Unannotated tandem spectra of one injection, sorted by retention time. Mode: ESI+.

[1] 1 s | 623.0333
# m/z | Intensität
623.031 | 882
558.020 | 222
540.006 | 999
477.992 | 391
475.992 | 282
457.984 | 141
455.989 | 134
415.973 | 140
393.971 | 233
351.967 | 165

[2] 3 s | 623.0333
# m/z | Intensität
623.031 | 989
558.021 | 497
540.007 | 999
477.990 | 383
475.995 | 228
455.989 | 205
415.974 | 162
413.979 | 198
393.971 | 289
329.957 | 129

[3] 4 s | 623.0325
# m/z | Intensität
623.029 | 973
558.017 | 439
540.007 | 999
478.982 | 170
477.991 | 390
475.997 | 236
455.986 | 175
415.971 | 296
413.975 | 324
393.975 | 196

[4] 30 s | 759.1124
# m/z | Intensität
624.037 | 65
623.035 | 196
622.028 | 999
139.099 | 46
138.090 | 291
136.063 | 53
121.067 | 89
96.923 | 53

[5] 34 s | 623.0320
# m/z | Intensität
623.033 | 999
558.017 | 244
540.006 | 652
477.989 | 322
475.991 | 149
413.976 | 188
393.970 | 125
351.963 | 130
331.960 | 201
289.944 | 130

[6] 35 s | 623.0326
# m/z | Intensität
623.032 | 999
558.017 | 419
540.009 | 981
477.989 | 497
475.994 | 400
455.986 | 359
415.971 | 169
393.973 | 323
351.964 | 271
331.956 | 199

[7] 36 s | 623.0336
# m/z | Intensität
623.033 | 999
558.015 | 269
540.009 | 630
478.996 | 121
477.992 | 358
475.994 | 211
455.987 | 213
393.974 | 148
351.964 | 128
269.939 | 133

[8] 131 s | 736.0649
# m/z | Intensität
647.002 | 121
644.013 | 999
635.896 | 100
599.854 | 107
569.057 | 135
492.490 | 88
436.907 | 86
382.148 | 102
377.190 | 86
115.037 | 177

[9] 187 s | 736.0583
# m/z | Intensität
645.011 | 306
644.106 | 126
644.010 | 999
591.055 | 96
581.031 | 91
566.836 | 94
353.048 | 91
306.200 | 98
298.122 | 106
116.044 | 93

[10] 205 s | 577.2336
# m/z | Intensität
577.236 | 999
548.617 | 131
449.195 | 139
368.188 | 127
307.067 | 121
301.170 | 139
289.102 | 133
194.035 | 143
181.132 | 121
136.068 | 176

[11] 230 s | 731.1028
# m/z | Intensität
466.862 | 105
399.027 | 117
390.030 | 84
379.044 | 131
378.052 | 276
377.045 | 999
292.108 | 93
231.093 | 84
102.054 | 88
92.006 | 77

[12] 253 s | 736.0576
# m/z | Intensität
645.015 | 259
644.013 | 999
643.886 | 136
642.822 | 147
553.746 | 182
480.041 | 134
225.092 | 143
207.113 | 130
164.930 | 134
115.037 | 140

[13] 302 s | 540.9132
# m/z | Intensität
540.912 | 395
382.038 | 215
381.033 | 457
379.036 | 678
354.950 | 489
353.953 | 292
352.950 | 999
210.069 | 347
202.954 | 190
200.957 | 373

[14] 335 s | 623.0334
# m/z | Intensität
623.031 | 999
621.417 | 452
558.018 | 225
540.006 | 701
477.991 | 348
455.992 | 147
413.976 | 131
393.975 | 160
331.954 | 171
289.940 | 132

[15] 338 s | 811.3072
# m/z | Intensität
680.990 | 79
677.850 | 74
618.897 | 75
604.835 | 80
477.053 | 76
428.148 | 74
427.139 | 127
426.144 | 114
425.136 | 999
184.070 | 76

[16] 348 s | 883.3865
# m/z | Intensität
865.046 | 78
455.194 | 194
454.190 | 325
453.191 | 999
451.313 | 70
373.270 | 68
301.256 | 64
297.135 | 96
133.068 | 85
129.981 | 68

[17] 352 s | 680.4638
# m/z | Intensität
680.462 | 999
622.022 | 301
536.053 | 272
493.823 | 263
468.840 | 268
449.705 | 277
406.264 | 320
359.301 | 277
273.961 | 263
257.122 | 287

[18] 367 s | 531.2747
# m/z | Intensität
439.203 | 60
438.199 | 343
437.195 | 999
135.080 | 46
119.087 | 171

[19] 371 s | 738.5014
# m/z | Intensität
738.503 | 187
695.471 | 62
644.007 | 132
578.982 | 51
439.205 | 97
438.201 | 231
437.193 | 999
392.105 | 51
285.047 | 56
169.019 | 53

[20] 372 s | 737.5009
# m/z | Intensität
737.501 | 313
644.012 | 158
454.155 | 94
439.195 | 135
438.200 | 224
437.195 | 999
324.141 | 122
299.259 | 87
277.139 | 111
135.081 | 88

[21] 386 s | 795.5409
# m/z | Intensität
795.544 | 999
604.981 | 57
339.374 | 64
326.236 | 64
306.764 | 60
233.775 | 62
209.097 | 69
184.030 | 74
141.103 | 84
117.095 | 92

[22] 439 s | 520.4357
# m/z | Intensität
438.129 | 127
428.813 | 110
291.191 | 114
285.185 | 109
284.186 | 112
271.109 | 135
243.287 | 166
242.286 | 999
149.028 | 109
142.949 | 114

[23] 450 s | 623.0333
# m/z | Intensität
623.031 | 999
558.021 | 236
541.009 | 279
540.005 | 551
478.979 | 186
477.996 | 297
455.994 | 137
415.969 | 176
393.979 | 200
354.940 | 130

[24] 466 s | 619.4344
# m/z | Intensität
619.438 | 576
558.021 | 288
541.008 | 385
540.006 | 999
478.989 | 271
477.992 | 567
475.990 | 545
413.977 | 357
322.245 | 221
204.972 | 271

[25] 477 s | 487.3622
# m/z | Intensität
487.361 | 999
485.492 | 76
432.981 | 92
344.745 | 109
299.183 | 88
253.188 | 97
245.184 | 97
245.081 | 85
134.088 | 68
79.058 | 136

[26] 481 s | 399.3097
# m/z | Intensität
399.309 | 999
341.292 | 95
287.213 | 97
264.273 | 81
237.112 | 86
217.112 | 81
216.120 | 85
184.080 | 85
178.987 | 88
159.045 | 86

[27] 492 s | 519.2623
# m/z | Intensität
519.262 | 999
477.323 | 107
471.154 | 113
428.328 | 103
365.177 | 111
363.162 | 150
362.727 | 127
251.053 | 197
247.199 | 140
149.054 | 113

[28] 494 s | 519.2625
# m/z | Intensität
519.262 | 999
441.339 | 159
364.174 | 163
307.164 | 82
307.111 | 88
278.995 | 90
251.052 | 170
238.931 | 76
148.945 | 103
101.058 | 79

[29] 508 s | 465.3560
# m/z | Intensität
465.357 | 999
368.354 | 483
353.232 | 142
331.224 | 97
313.115 | 113
311.292 | 196
296.230 | 97
167.101 | 105
148.950 | 124
102.094 | 213

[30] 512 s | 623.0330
# m/z | Intensität
623.035 | 997
558.018 | 511
540.008 | 999
477.993 | 295
415.969 | 348
413.980 | 210
393.977 | 423
373.966 | 227
325.225 | 212
290.920 | 201

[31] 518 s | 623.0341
# m/z | Intensität
623.035 | 999
540.010 | 993
477.993 | 657
475.995 | 510
455.990 | 288
395.964 | 258
393.976 | 285
387.392 | 247
269.937 | 250
264.271 | 274

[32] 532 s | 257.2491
# m/z | Intensität
189.080 | 180
188.073 | 283
186.057 | 263
175.064 | 999
174.054 | 119
153.127 | 119
147.070 | 353
146.063 | 146
130.065 | 119
120.875 | 128

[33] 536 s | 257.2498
# m/z | Intensität
188.072 | 663
186.059 | 249
175.065 | 999
161.047 | 320
159.068 | 172
147.068 | 364
146.059 | 281
133.053 | 192
130.064 | 200
104.055 | 146

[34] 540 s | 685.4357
# m/z | Intensität
685.437 | 999
556.045 | 102
482.134 | 102
438.379 | 143
284.262 | 112
184.076 | 183
177.120 | 128
173.121 | 124
164.012 | 112
117.095 | 121

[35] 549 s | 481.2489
# m/z | Intensität
481.248 | 999
452.284 | 109
447.372 | 124
437.230 | 115
428.660 | 135
425.189 | 129
275.086 | 111
230.000 | 162
223.068 | 115
80.948 | 146

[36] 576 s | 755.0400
# m/z | Intensität
753.538 | 195
698.485 | 186
670.439 | 188
350.263 | 181
244.170 | 279
215.147 | 286
186.126 | 330
184.075 | 999
171.093 | 173
117.092 | 711

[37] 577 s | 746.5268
# m/z | Intensität
744.574 | 323
605.551 | 434
603.535 | 644
233.175 | 428
215.146 | 313
186.125 | 529
184.075 | 999
175.135 | 367
117.094 | 587
115.075 | 331

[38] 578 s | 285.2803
# m/z | Intensität
214.087 | 253
202.085 | 215
188.072 | 381
187.065 | 191
186.057 | 999
175.065 | 782
174.054 | 285
147.069 | 408
95.086 | 183
91.056 | 256

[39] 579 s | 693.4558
# m/z | Intensität
693.455 | 999
691.518 | 253
689.632 | 164
551.504 | 272
505.355 | 256
276.157 | 213
200.087 | 178
184.077 | 249
117.093 | 164
88.045 | 155

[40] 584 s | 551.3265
# m/z | Intensität
551.326 | 999
549.314 | 57
391.736 | 57
380.425 | 55
357.326 | 54
345.355 | 65
335.354 | 57
265.271 | 92
264.270 | 183
240.247 | 69

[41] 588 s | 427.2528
# m/z | Intensität
427.252 | 450
265.073 | 432
229.002 | 763
214.988 | 536
213.009 | 389
197.015 | 643
194.998 | 681
180.983 | 568
179.003 | 999
164.987 | 468

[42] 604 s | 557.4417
# m/z | Intensität
557.440 | 999
540.660 | 99
498.436 | 100
488.369 | 95
457.289 | 207
299.254 | 141
281.097 | 89
214.160 | 89
161.135 | 89
133.088 | 97

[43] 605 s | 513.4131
# m/z | Intensität
513.412 | 999
493.015 | 120
466.433 | 132
457.302 | 157
401.222 | 132
341.329 | 122
340.793 | 130
336.808 | 120
280.298 | 132
128.167 | 128

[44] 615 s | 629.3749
# m/z | Intensität
629.369 | 999
626.417 | 230
553.269 | 118
270.246 | 112
265.185 | 122
229.019 | 122
181.126 | 146
175.131 | 125
125.098 | 135
87.041 | 146

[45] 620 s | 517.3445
# m/z | Intensität
515.422 | 117
515.363 | 161
515.357 | 197
419.238 | 285
364.175 | 419
363.175 | 999
308.112 | 445
307.111 | 859
252.055 | 233
251.051 | 498

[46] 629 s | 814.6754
# m/z | Intensität
796.652 | 86
635.612 | 88
634.612 | 114
616.606 | 260
370.357 | 108
264.269 | 210
203.131 | 132
186.080 | 130
184.074 | 999
125.003 | 86

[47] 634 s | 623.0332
# m/z | Intensität
623.032 | 773
621.365 | 281
620.349 | 261
558.016 | 425
540.007 | 999
477.993 | 383
475.994 | 261
415.980 | 403
393.971 | 373
340.365 | 243

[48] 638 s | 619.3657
# m/z | Intensität
619.365 | 999
617.514 | 318
616.583 | 225
579.377 | 243
560.526 | 214
559.524 | 205
539.999 | 462
264.276 | 355
209.192 | 231
99.082 | 193

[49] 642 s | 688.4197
# m/z | Intensität
688.418 | 999
686.390 | 337
685.630 | 242
619.423 | 257
589.531 | 212
550.490 | 250
454.286 | 223
123.044 | 242
89.057 | 250
74.075 | 238

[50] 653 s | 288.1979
# m/z | Intensität
288.200 | 999
286.185 | 341
202.089 | 213
188.074 | 218
186.058 | 421
176.069 | 127
175.064 | 531
174.060 | 135
147.071 | 129
146.064 | 133

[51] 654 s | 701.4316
# m/z | Intensität
701.431 | 903
682.567 | 59
520.518 | 96
504.506 | 59
466.313 | 61
371.104 | 57
265.276 | 74
264.271 | 297
252.266 | 110
184.075 | 999

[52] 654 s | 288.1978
# m/z | Intensität
288.199 | 823
286.178 | 216
188.072 | 259
187.060 | 184
186.057 | 462
176.067 | 161
175.064 | 999
147.095 | 117
147.070 | 148
146.059 | 192

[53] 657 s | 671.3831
# m/z | Intensität
671.385 | 999
668.541 | 129
668.469 | 125
582.422 | 134
553.385 | 144
346.238 | 125
313.182 | 202
265.274 | 116
255.160 | 118
95.086 | 125

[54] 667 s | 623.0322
# m/z | Intensität
623.031 | 999
621.498 | 327
621.411 | 445
620.368 | 498
558.022 | 332
540.008 | 620
478.990 | 314
475.996 | 393
455.982 | 323
264.275 | 694

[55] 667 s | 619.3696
# m/z | Intensität
619.367 | 999
616.583 | 358
573.365 | 448
558.013 | 385
541.013 | 305
540.005 | 452
455.986 | 448
351.962 | 314
259.007 | 345
135.116 | 331

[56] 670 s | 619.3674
# m/z | Intensität
619.364 | 999
616.586 | 373
558.010 | 220
540.010 | 414
415.976 | 220
413.981 | 212
351.965 | 201
264.269 | 302
247.246 | 215
87.047 | 253

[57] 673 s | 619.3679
# m/z | Intensität
619.370 | 999
617.404 | 288
616.580 | 387
573.365 | 328
558.013 | 376
540.008 | 980
479.001 | 265
393.978 | 417
292.003 | 240
264.272 | 358

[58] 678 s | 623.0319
# m/z | Intensität
623.034 | 999
620.406 | 231
558.027 | 344
540.006 | 729
499.369 | 222
477.993 | 260
458.003 | 289
351.958 | 235
264.274 | 485
166.103 | 219

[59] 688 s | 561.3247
# m/z | Intensität
561.327 | 999
559.518 | 462
559.423 | 117
559.380 | 615
540.841 | 149
516.334 | 128
459.354 | 119
378.194 | 158
282.285 | 152
197.129 | 119

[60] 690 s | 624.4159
# m/z | Intensität
622.027 | 999
607.388 | 124
552.327 | 104
551.326 | 207
540.004 | 116
496.271 | 136
495.270 | 404
439.206 | 117
393.972 | 139
289.946 | 98

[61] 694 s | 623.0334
# m/z | Intensität
623.032 | 999
621.374 | 528
620.370 | 524
558.014 | 414
551.313 | 449
540.008 | 761
477.988 | 612
475.993 | 365
354.944 | 379
264.266 | 757

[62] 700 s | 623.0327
# m/z | Intensität
623.030 | 999
621.377 | 411
619.512 | 407
619.378 | 488
558.015 | 456
540.007 | 971
477.987 | 624
475.983 | 380
455.979 | 425
265.274 | 669

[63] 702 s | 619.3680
# m/z | Intensität
619.368 | 999
616.576 | 412
603.404 | 327
558.014 | 360
540.010 | 383
477.990 | 483
427.292 | 317
413.969 | 677
300.271 | 317
290.934 | 346

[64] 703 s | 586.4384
# m/z | Intensität
586.439 | 102
531.379 | 178
530.373 | 427
476.322 | 99
475.319 | 262
474.316 | 999
419.255 | 209
418.257 | 321
363.190 | 104
362.187 | 197

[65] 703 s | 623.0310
# m/z | Intensität
621.396 | 306
620.630 | 326
619.372 | 452
558.017 | 306
541.005 | 341
540.013 | 778
477.987 | 999
457.988 | 417
351.958 | 522
183.055 | 377

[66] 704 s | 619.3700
# m/z | Intensität
619.370 | 653
602.052 | 311
558.018 | 504
540.008 | 999
502.510 | 302
253.109 | 317
195.155 | 297
186.126 | 326
168.005 | 356
123.123 | 287

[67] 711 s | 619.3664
# m/z | Intensität
619.364 | 999
617.384 | 235
616.583 | 344
557.995 | 235
540.013 | 558
523.425 | 230
478.057 | 287
477.994 | 566
306.945 | 271
139.042 | 243

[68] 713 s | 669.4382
# m/z | Intensität
669.438 | 999
667.544 | 93
475.323 | 101
474.400 | 118
335.161 | 92
240.183 | 119
240.059 | 101
201.126 | 114
193.086 | 119
157.125 | 100

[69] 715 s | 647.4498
# m/z | Intensität
609.425 | 299
608.420 | 999
591.393 | 224
535.336 | 282
455.418 | 143
371.138 | 155
264.271 | 185
262.256 | 149
161.143 | 151
125.085 | 149

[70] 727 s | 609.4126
# m/z | Intensität
609.411 | 999
607.585 | 146
606.555 | 164
534.857 | 125
497.323 | 133
493.213 | 177
319.223 | 190
304.984 | 128
289.207 | 149
199.140 | 146

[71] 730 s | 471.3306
# m/z | Intensität
471.328 | 999
469.391 | 169
435.010 | 126
356.973 | 133
353.272 | 110
240.050 | 106
228.947 | 128
183.063 | 119
139.115 | 110
101.080 | 117

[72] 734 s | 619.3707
# m/z | Intensität
619.369 | 999
617.363 | 222
540.010 | 536
538.008 | 208
515.341 | 208
484.014 | 235
451.318 | 241
413.991 | 215
329.977 | 228
215.148 | 218

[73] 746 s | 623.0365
# m/z | Intensität
623.032 | 999
620.602 | 419
620.366 | 448
619.632 | 301
619.367 | 594
619.120 | 264
618.591 | 268
388.955 | 250
356.083 | 250
282.279 | 240

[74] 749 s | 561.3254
# m/z | Intensität
561.329 | 999
559.583 | 172
559.521 | 317
559.387 | 310
557.391 | 157
515.323 | 109
310.311 | 109
244.848 | 134
185.051 | 118
173.046 | 105

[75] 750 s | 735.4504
# m/z | Intensität
735.460 | 497
667.534 | 118
603.545 | 121
597.486 | 140
560.926 | 116
417.256 | 144
409.504 | 114
234.996 | 114
184.076 | 999
164.035 | 114

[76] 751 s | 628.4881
# m/z | Intensität
626.288 | 147
561.503 | 352
560.501 | 999
392.389 | 134
351.302 | 180
340.379 | 172
337.309 | 152
317.153 | 132
262.180 | 170
122.938 | 140

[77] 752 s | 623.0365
# m/z | Intensität
623.029 | 999
620.370 | 933
619.357 | 479
560.499 | 544
559.012 | 706
540.000 | 538
477.985 | 754
353.956 | 449
275.177 | 484
115.093 | 437

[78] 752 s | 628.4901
# m/z | Intensität
562.523 | 181
561.601 | 77
561.506 | 467
560.502 | 999
545.335 | 74
503.242 | 84
438.346 | 73
400.241 | 75
368.287 | 84
340.137 | 90

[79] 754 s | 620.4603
# m/z | Intensität
618.600 | 223
617.581 | 117
561.514 | 265
560.503 | 999
540.007 | 307
511.259 | 171
475.987 | 101
269.133 | 111
264.312 | 112
252.951 | 108

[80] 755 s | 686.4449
# m/z | Intensität
684.458 | 144
683.543 | 206
562.534 | 130
561.501 | 619
560.499 | 999
533.336 | 141
477.200 | 128
406.187 | 144
345.214 | 128
242.279 | 144

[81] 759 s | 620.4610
# m/z | Intensität
618.592 | 215
617.912 | 187
561.503 | 328
560.501 | 999
558.028 | 190
540.008 | 461
515.372 | 170
477.989 | 260
149.139 | 181
80.952 | 181

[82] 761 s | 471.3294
# m/z | Intensität
471.333 | 999
442.321 | 164
428.320 | 156
427.864 | 136
427.272 | 122
401.212 | 145
302.289 | 159
271.005 | 178
259.298 | 173
154.993 | 117

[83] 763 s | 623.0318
# m/z | Intensität
623.031 | 999
620.917 | 437
620.365 | 576
619.369 | 458
558.020 | 569
540.005 | 909
537.379 | 784
477.995 | 520
229.928 | 458
182.974 | 409

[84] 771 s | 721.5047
# m/z | Intensität
685.431 | 999
664.465 | 143
663.446 | 164
609.399 | 152
551.337 | 200
496.268 | 146
247.130 | 150
243.062 | 139
208.893 | 139
184.079 | 200

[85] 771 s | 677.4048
# m/z | Intensität
677.408 | 351
664.458 | 125
663.453 | 468
608.391 | 412
607.391 | 823
552.329 | 120
551.328 | 999
537.399 | 168
496.271 | 199
495.268 | 893

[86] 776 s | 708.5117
# m/z | Intensität
664.457 | 471
663.454 | 985
608.395 | 493
607.391 | 999
553.332 | 206
552.332 | 519
551.331 | 849
496.268 | 218
495.269 | 447
439.199 | 295

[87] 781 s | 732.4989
# m/z | Intensität
688.442 | 449
687.522 | 156
687.444 | 999
686.433 | 381
617.516 | 220
591.535 | 168
443.904 | 156
184.073 | 361
101.064 | 137
86.094 | 144

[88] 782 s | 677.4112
# m/z | Intensität
664.460 | 199
663.457 | 579
608.398 | 246
607.393 | 999
552.336 | 232
551.399 | 51
551.332 | 807
496.272 | 112
495.269 | 595
439.207 | 81

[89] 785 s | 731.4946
# m/z | Intensität
704.450 | 66
689.449 | 109
688.453 | 258
687.539 | 77
687.441 | 779
686.529 | 67
686.442 | 999
685.428 | 88
312.954 | 65
184.074 | 140

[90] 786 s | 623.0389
# m/z | Intensität
623.038 | 882
619.370 | 642
554.439 | 569
540.007 | 685
291.952 | 496
274.936 | 460
266.282 | 489
264.266 | 999
184.071 | 467
173.973 | 474

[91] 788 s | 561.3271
# m/z | Intensität
561.328 | 413
559.518 | 999
559.382 | 454
559.294 | 146
469.306 | 187
457.296 | 146
353.231 | 115
184.981 | 120
143.032 | 154
80.950 | 135

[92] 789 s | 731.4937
# m/z | Intensität
728.457 | 91
689.545 | 94
689.447 | 116
688.443 | 290
687.442 | 642
686.439 | 999
212.022 | 95
184.075 | 725
133.093 | 91
64.048 | 93

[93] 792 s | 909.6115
# m/z | Intensität
608.389 | 63
283.019 | 138
248.171 | 248
247.168 | 999
246.245 | 45
246.142 | 54
244.267 | 51
242.282 | 121
125.092 | 80
124.088 | 479

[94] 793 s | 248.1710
# m/z | Intensität
191.105 | 120
151.097 | 118
150.044 | 101
148.121 | 128
148.089 | 174
125.094 | 115
124.089 | 999
108.070 | 136
107.063 | 334
96.856 | 94

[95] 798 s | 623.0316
# m/z | Intensität
623.033 | 967
558.022 | 565
540.009 | 999
477.995 | 482
455.985 | 278
415.970 | 281
394.010 | 325
333.958 | 231
331.961 | 213
289.942 | 325

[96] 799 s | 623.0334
# m/z | Intensität
623.031 | 999
602.021 | 216
558.005 | 341
540.009 | 946
477.987 | 319
455.993 | 234
415.973 | 270
393.975 | 353
353.965 | 198
264.267 | 207

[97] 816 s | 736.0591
# m/z | Intensität
645.011 | 173
644.014 | 999
613.357 | 147
594.831 | 117
565.587 | 113
504.249 | 113
489.332 | 140
461.791 | 119
175.115 | 132
131.003 | 113

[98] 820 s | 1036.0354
# m/z | Intensität
944.999 | 451
943.995 | 999
837.578 | 177
801.755 | 195
691.707 | 189
640.953 | 186
590.808 | 168
459.031 | 177
332.941 | 177
115.037 | 731

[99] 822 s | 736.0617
# m/z | Intensität
645.011 | 184
644.009 | 999
610.951 | 137
563.829 | 182
522.725 | 137
491.497 | 165
463.873 | 135
460.096 | 135
421.884 | 124
383.326 | 132

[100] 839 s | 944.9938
# m/z | Intensität
735.614 | 588
732.226 | 944
709.650 | 616
678.694 | 999
676.728 | 712
656.624 | 506
589.215 | 506
488.875 | 493
384.199 | 725
325.239 | 684

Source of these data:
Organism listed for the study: Homo sapiens
Mass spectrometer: maXis
Preparation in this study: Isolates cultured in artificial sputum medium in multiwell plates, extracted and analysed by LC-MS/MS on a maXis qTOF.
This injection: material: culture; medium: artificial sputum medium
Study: CF Strains ASM Media
Keywords: Cystic Fibrosis, isolates, pathogen
